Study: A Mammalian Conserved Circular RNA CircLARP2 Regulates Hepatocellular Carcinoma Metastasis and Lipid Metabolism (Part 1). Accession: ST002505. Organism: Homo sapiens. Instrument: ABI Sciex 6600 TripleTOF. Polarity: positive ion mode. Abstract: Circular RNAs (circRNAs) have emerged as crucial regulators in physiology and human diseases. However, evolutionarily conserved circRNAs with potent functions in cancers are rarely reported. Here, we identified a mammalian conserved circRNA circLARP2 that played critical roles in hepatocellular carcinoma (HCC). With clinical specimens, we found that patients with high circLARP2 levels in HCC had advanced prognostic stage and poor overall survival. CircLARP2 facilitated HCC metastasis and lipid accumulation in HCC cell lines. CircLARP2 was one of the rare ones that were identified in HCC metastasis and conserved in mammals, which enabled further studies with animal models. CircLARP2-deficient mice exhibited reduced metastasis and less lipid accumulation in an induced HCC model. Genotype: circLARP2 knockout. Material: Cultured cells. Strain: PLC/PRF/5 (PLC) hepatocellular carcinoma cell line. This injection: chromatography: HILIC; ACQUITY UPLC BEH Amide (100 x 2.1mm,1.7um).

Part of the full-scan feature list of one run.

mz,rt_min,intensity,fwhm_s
916.6787,11.70,5.0e6,13
217.8628,11.70,2.9e6,22
1580.2368,11.71,1.1e7,8
735.5729,11.71,2.8e6,14
311.2570,11.72,2.7e6,14
1628.2566,11.74,1.9e7,9
1599.2842,11.74,1.4e7,9
970.7178,11.75,5.2e6,9
575.5019,11.76,4.5e6,14
690.5422,11.76,4.1e6,10
820.5835,11.76,3.4e6,8
866.6531,11.76,3.3e6,5
561.5234,11.76,2.0e6,7
796.5828,11.78,1.6e7,7
838.6253,11.78,1.2e7,14
524.5392,11.78,4.7e6,7
1625.2911,11.78,4.3e6,9
655.5641,11.78,3.4e6,7
737.6128,11.78,2.3e6,6
1558.1750,11.79,8.9e6,6
740.5579,11.79,7.7e6,8
1584.1973,11.79,5.0e6,7
1587.2441,11.79,4.7e6,13
1613.2546,11.79,3.0e6,8
610.5386,11.79,2.9e6,17
1541.1380,11.79,2.8e6,5
684.2010,11.80,2.6e6,19
1551.2277,11.80,1.9e6,4
776.5554,11.80,1.9e6,5
1593.2008,11.82,1.6e6,10
1575.2520,11.83,5.1e6,8
664.4560,11.83,2.0e6,27
835.6534,11.83,1.9e6,10
1504.1641,11.83,1.7e6,7
792.5507,11.84,7.3e6,6
1612.2517,11.84,3.1e6,9
659.5955,11.84,2.9e6,11
1572.2080,11.84,1.9e6,7
611.5403,11.84,1.7e6,6
686.2000,11.84,1.6e6,8
807.6351,11.85,1.0e7,7
822.5967,11.85,6.6e6,6
890.6629,11.85,6.3e6,7
826.5715,11.85,4.8e6,23
575.5389,11.85,3.5e6,7
766.5720,11.86,7.2e6,11
792.5886,11.86,6.8e6,9
834.6517,11.86,6.5e6,13
681.5799,11.86,2.9e6,4
738.5388,11.86,2.6e6,7
663.5703,11.86,2.5e6,4
1120.7700,11.86,2.4e6,7
1594.1943,11.86,1.8e6,6
378.2756,11.86,1.6e6,6
685.2015,11.86,1.6e6,9
821.6207,11.88,3.3e6,9
617.5494,11.89,6.3e6,7
522.5964,11.89,4.8e6,7
1591.2410,11.89,1.8e6,12
692.5554,11.89,1.6e6,9
758.5674,11.90,1.9e7,9
833.6496,11.90,1.2e7,12
782.6020,11.90,8.2e6,8
750.5383,11.90,3.0e6,9
1654.2677,11.90,2.2e6,10
1661.2623,11.90,1.5e6,4
810.6361,11.91,1.1e7,16
872.6503,11.91,7.5e6,10
820.6183,11.91,5.7e6,12
836.6521,11.93,6.9e6,7
868.6185,11.93,5.2e6,6
852.5857,11.93,4.7e6,9
800.5559,11.93,3.1e6,6
1590.2368,11.93,1.9e6,9
264.2681,11.94,2.1e7,5
588.5312,11.94,2.0e7,5
720.5519,11.94,1.8e7,6
862.6283,11.94,1.6e7,6
823.6383,11.94,1.6e7,9
530.5285,11.94,9.9e6,6
579.5336,11.94,9.0e6,6
282.2786,11.94,4.3e6,4
1154.0749,11.94,3.9e6,5
844.6069,11.94,3.5e6,10
615.4950,11.94,2.3e6,7
783.5694,11.94,2.3e6,11
769.5899,11.94,2.2e6,12
337.2728,11.94,2.2e6,11
392.2914,11.94,2.0e6,12
799.6011,11.94,1.9e6,5
518.5290,11.94,1.8e6,4
284.2940,11.94,1.5e6,8
818.5997,11.95,6.2e6,7
637.5550,11.95,3.3e6,7
825.6148,11.95,2.9e6,7
808.5798,11.95,2.7e6,5
641.5104,11.96,2.2e6,5
878.6017,11.96,2.0e6,6
1617.2542,11.96,1.8e6,7
690.5406,11.98,3.4e6,8
601.5181,11.98,2.6e6,11
1568.1903,11.98,1.7e6,10
1586.2089,11.99,5.0e6,9
801.6161,11.99,4.3e6,12
636.5548,11.99,2.9e6,14
784.5209,12.00,2.4e6,9
852.6450,12.00,2.4e6,9
338.3409,12.00,2.2e6,24
1525.1365,12.00,1.9e6,5
794.5660,12.01,3.4e6,18
826.6254,12.02,4.2e6,8
640.6226,12.02,3.3e6,7
1533.2029,12.02,2.1e6,10
1534.1734,12.04,5.4e6,8
613.5542,12.04,5.0e6,10
602.5855,12.04,4.4e6,7
630.6171,12.04,3.4e6,9
1319.8543,12.04,2.6e6,6
1541.1317,12.04,2.3e6,6
341.3044,12.04,2.0e6,10
1494.9377,12.04,1.8e6,10
1337.8654,12.05,2.6e7,7
768.5500,12.05,2.5e7,11
1518.1449,12.05,2.0e7,6
1359.8474,12.05,1.5e7,7
784.5827,12.05,1.3e7,8
1514.1101,12.05,7.9e6,7
764.6370,12.05,7.6e6,7
782.6487,12.05,7.3e6,6
308.2940,12.05,7.1e6,7
1500.1344,12.05,6.9e6,6
576.5701,12.05,5.8e6,6
1548.1924,12.05,5.4e6,7
837.6862,12.05,3.9e6,7
847.6864,12.05,3.3e6,5
643.5650,12.05,3.1e6,6
681.5805,12.05,3.0e6,8
779.6216,12.05,2.8e6,13
1588.2194,12.05,2.7e6,8
1544.1713,12.05,2.6e6,9
1116.7762,12.05,2.6e6,3
1488.1333,12.05,2.5e6,7
773.6526,12.05,2.4e6,3
1506.1518,12.05,2.4e6,7
703.5744,12.05,2.0e6,22
706.5364,12.05,2.0e6,17
1568.1699,12.05,1.9e6,4
819.6600,12.05,1.7e6,5
1354.8923,12.05,1.7e6,5
707.5377,12.05,1.6e6,10
738.6228,12.06,1.1e7,7
822.5982,12.06,9.6e6,9
1462.1191,12.06,8.1e6,6
756.6329,12.06,7.6e6,6
1560.1926,12.06,5.7e6,10
575.5372,12.06,4.5e6,7
1134.7862,12.06,3.4e6,6
310.3095,12.06,2.2e6,5
765.5400,12.06,2.0e6,6
1526.1466,12.06,1.9e6,9
874.6649,12.07,1.1e7,7
600.5706,12.07,3.5e6,6
1532.1952,12.07,2.8e6,8
1594.2143,12.07,2.5e6,7
790.5311,12.07,1.6e6,10
574.5548,12.09,7.7e6,7
655.5651,12.09,3.5e6,8
577.5739,12.09,2.0e6,8
685.5531,12.09,1.9e6,6
688.5502,12.09,1.6e6,7
796.5828,12.10,1.2e7,8
890.6618,12.10,6.2e6,8
1450.9131,12.10,3.8e6,7
555.4910,12.10,2.5e6,5
592.5655,12.10,2.5e6,7
274.2733,12.10,2.0e6,23
262.2523,12.10,1.7e6,11
1485.9483,12.11,5.3e6,6
1333.8313,12.11,5.1e6,7
811.5987,12.11,2.1e6,12
1490.9050,12.13,9.5e6,8
1311.8493,12.13,7.8e6,6
791.6601,12.13,3.2e6,8
940.7063,12.13,3.2e6,7
980.6994,12.13,2.5e6,9
1513.9843,12.13,2.0e6,9
639.5696,12.13,1.7e6,9
870.6335,12.14,5.1e6,8
808.6643,12.14,5.0e6,7
616.6017,12.14,4.6e6,5
888.6444,12.14,1.7e6,9
958.7171,12.15,5.1e6,7
990.7430,12.15,3.6e6,7
628.6013,12.15,2.6e6,9
666.6382,12.15,2.3e6,7
647.4998,12.15,2.0e6,8
1587.2511,12.15,1.8e6,5
1265.8439,12.17,7.1e6,8
790.6560,12.17,5.7e6,6
837.6187,12.17,5.3e6,8
